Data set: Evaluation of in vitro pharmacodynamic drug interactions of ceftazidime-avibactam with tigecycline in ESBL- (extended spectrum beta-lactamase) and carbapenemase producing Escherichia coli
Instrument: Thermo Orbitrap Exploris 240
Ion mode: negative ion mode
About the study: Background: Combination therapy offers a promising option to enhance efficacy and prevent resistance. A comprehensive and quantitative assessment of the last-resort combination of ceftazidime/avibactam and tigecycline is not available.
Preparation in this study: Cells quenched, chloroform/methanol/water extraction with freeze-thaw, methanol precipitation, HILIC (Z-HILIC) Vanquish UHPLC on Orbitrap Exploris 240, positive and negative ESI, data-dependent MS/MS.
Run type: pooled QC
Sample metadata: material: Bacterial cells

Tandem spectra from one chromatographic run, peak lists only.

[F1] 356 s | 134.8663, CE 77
+ 0-10% at m/z 45.2109 / 47.5498 / 54.3311 / 84.6934 / 85.6137.
+++ 50-100% at m/z 134.8655.

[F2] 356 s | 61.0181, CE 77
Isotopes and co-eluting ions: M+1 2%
+++ 50-100% at m/z 61.0181.

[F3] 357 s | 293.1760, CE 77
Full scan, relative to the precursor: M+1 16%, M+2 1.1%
+ 0-10% at m/z 71.0139 / 72.0899 / 106.8593 / 192.1157 / 193.1597 / 242.2660.
+++ 50-100% at m/z 220.1472 / 221.1547 / 236.1053.

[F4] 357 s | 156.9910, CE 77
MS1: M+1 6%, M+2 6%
+ 0-10% at m/z 47.4762 / 72.6402 / 116.6871 / 127.2686.
+++ 50-100% at m/z 59.0140.

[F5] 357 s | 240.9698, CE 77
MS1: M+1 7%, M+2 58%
+ 0-10% at m/z 52.4379 / 53.3557 / 54.3895 / 68.6205 / 72.1957.
+++ 50-100% at m/z 59.0139.

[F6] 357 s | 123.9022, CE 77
+ 0-10% at m/z 40.3301 / 46.7545 / 59.0966 / 67.2655 / 75.9227.
+++ 50-100% at m/z 123.9022.

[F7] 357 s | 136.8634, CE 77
+ 0-10% at m/z 101.9187.
+++ 50-100% at m/z 136.8630.

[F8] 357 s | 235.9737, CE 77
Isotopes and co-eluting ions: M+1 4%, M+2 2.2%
+ 0-10% at m/z 50.3072 / 82.4523 / 104.6947 / 133.3207 / 138.4684 / 165.4410 / 192.1173.
+++ 50-100% at m/z 59.0139.

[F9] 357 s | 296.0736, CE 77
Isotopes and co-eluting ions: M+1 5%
++ 10-50% at m/z 52.9900 / 78.4589.
+++ 50-100% at m/z 61.9886.

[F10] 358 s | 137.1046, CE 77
+ 0-10% at m/z 90.0960 / 93.0345.
+++ 50-100% at m/z 137.1047.

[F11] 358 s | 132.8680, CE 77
+ 0-10% at m/z 58.9314 / 71.0139 / 112.0206.
+++ 50-100% at m/z 132.8680.

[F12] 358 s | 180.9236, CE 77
++ 10-50% at m/z 41.3424 / 45.6460 / 64.0522 / 66.4425 / 79.9495 / 93.5686 / 102.6897 / 113.5252 / 118.7967 / 146.8003.
+++ 50-100% at m/z 83.0250.

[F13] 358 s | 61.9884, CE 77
+ 0-10% at m/z 45.9935.
+++ 50-100% at m/z 61.9884.

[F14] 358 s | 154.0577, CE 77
+ 0-10% at m/z 72.0394 / 72.9611 / 105.0509 / 122.8898 / 123.8447 / 154.0580.
+++ 50-100% at m/z 47.9995.

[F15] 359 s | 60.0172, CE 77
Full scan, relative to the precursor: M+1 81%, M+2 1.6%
+++ 50-100% at m/z 60.0173.

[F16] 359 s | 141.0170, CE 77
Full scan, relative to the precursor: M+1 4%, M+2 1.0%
+++ 50-100% at m/z 59.0139.

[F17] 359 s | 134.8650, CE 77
+ 0-10% at m/z 47.9970 / 67.0154 / 83.9877.
+++ 50-100% at m/z 134.8656.

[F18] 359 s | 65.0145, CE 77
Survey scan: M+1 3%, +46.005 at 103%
+++ 50-100% at m/z 65.0146.

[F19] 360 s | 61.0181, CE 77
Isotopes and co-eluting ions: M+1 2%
+++ 50-100% at m/z 61.0181.

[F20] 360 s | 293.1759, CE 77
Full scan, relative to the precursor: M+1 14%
+ 0-10% at m/z 71.0141 / 141.0594 / 192.1158 / 193.1604 / 220.1715 / 221.9782 / 236.1338.
+++ 50-100% at m/z 220.1470 / 221.1549 / 236.1056.

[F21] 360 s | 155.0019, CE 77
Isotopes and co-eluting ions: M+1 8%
+++ 50-100% at m/z 45.5212 / 45.9017 / 48.9988 / 49.1461 / 66.4212 / 150.5291.

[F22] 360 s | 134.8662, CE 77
+ 0-10% at m/z 44.2919 / 45.7134 / 47.6791 / 52.1872 / 66.1771 / 98.9575 / 122.9953.
+++ 50-100% at m/z 134.8656.

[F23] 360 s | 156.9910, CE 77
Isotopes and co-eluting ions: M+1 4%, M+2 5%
+ 0-10% at m/z 49.9886 / 98.0903.
+++ 50-100% at m/z 59.0139.

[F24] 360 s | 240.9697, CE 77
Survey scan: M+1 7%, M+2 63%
+ 0-10% at m/z 52.6196 / 68.1100 / 72.8050 / 81.1120 / 88.6265 / 94.5786 / 152.6897.
+++ 50-100% at m/z 59.0140.

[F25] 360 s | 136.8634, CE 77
+ 0-10% at m/z 46.0017 / 93.0347 / 93.0456.
+++ 50-100% at m/z 136.8630.

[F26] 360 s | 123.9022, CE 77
+ 0-10% at m/z 41.7192 / 46.2075 / 57.7066 / 60.1066 / 101.2624 / 115.9207 / 120.7602.
+++ 50-100% at m/z 123.9022.

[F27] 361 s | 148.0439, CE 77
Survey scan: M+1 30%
+ 0-10% at m/z 42.1054 / 57.1136 / 85.1056 / 98.3544.
+++ 50-100% at m/z 46.9962.

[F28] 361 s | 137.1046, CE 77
+ 0-10% at m/z 92.9128 / 93.0348.
+++ 50-100% at m/z 137.1047.

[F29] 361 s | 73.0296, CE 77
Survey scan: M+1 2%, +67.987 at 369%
+ 0-10% at m/z 63.2728.
+++ 50-100% at m/z 73.0296.

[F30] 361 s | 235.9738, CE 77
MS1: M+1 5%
+ 0-10% at m/z 86.0762 / 97.8723 / 177.0917.
++ 10-50% at m/z 192.1160.
+++ 50-100% at m/z 59.0138.

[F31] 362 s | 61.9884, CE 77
+ 0-10% at m/z 45.9935.
+++ 50-100% at m/z 61.9885.

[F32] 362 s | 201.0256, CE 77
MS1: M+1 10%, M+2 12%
+ 0-10% at m/z 82.0139 / 157.0357 / 201.0265.
+++ 50-100% at m/z 59.0139.

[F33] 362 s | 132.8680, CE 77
+ 0-10% at m/z 41.0139 / 71.0137 / 89.0241 / 100.0454.
+++ 50-100% at m/z 132.8681.

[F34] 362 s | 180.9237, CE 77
++ 10-50% at m/z 44.1549 / 50.3845 / 87.1849 / 90.5831 / 95.1489 / 95.3561 / 105.2671 / 160.9429 / 180.9245.
+++ 50-100% at m/z 83.0251.

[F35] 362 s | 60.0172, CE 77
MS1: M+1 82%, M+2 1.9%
+++ 50-100% at m/z 60.0173.

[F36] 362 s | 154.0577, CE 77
+ 0-10% at m/z 105.0512 / 154.0582.
+++ 50-100% at m/z 47.9995.

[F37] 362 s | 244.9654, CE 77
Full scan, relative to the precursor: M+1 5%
++ 10-50% at m/z 72.5022 / 74.0723 / 85.8283 / 118.7035 / 146.4826 / 199.3195 / 211.2817 / 239.3423.
+++ 50-100% at m/z 59.0140.

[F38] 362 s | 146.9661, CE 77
+ 0-10% at m/z 125.0189.
++ 10-50% at m/z 71.0505.
+++ 50-100% at m/z 61.9885.

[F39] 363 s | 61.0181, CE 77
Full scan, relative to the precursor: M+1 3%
+++ 50-100% at m/z 61.0181.

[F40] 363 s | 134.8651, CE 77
+ 0-10% at m/z 42.2599 / 46.1082 / 51.0725 / 65.6437 / 81.0096.
+++ 50-100% at m/z 134.8656.
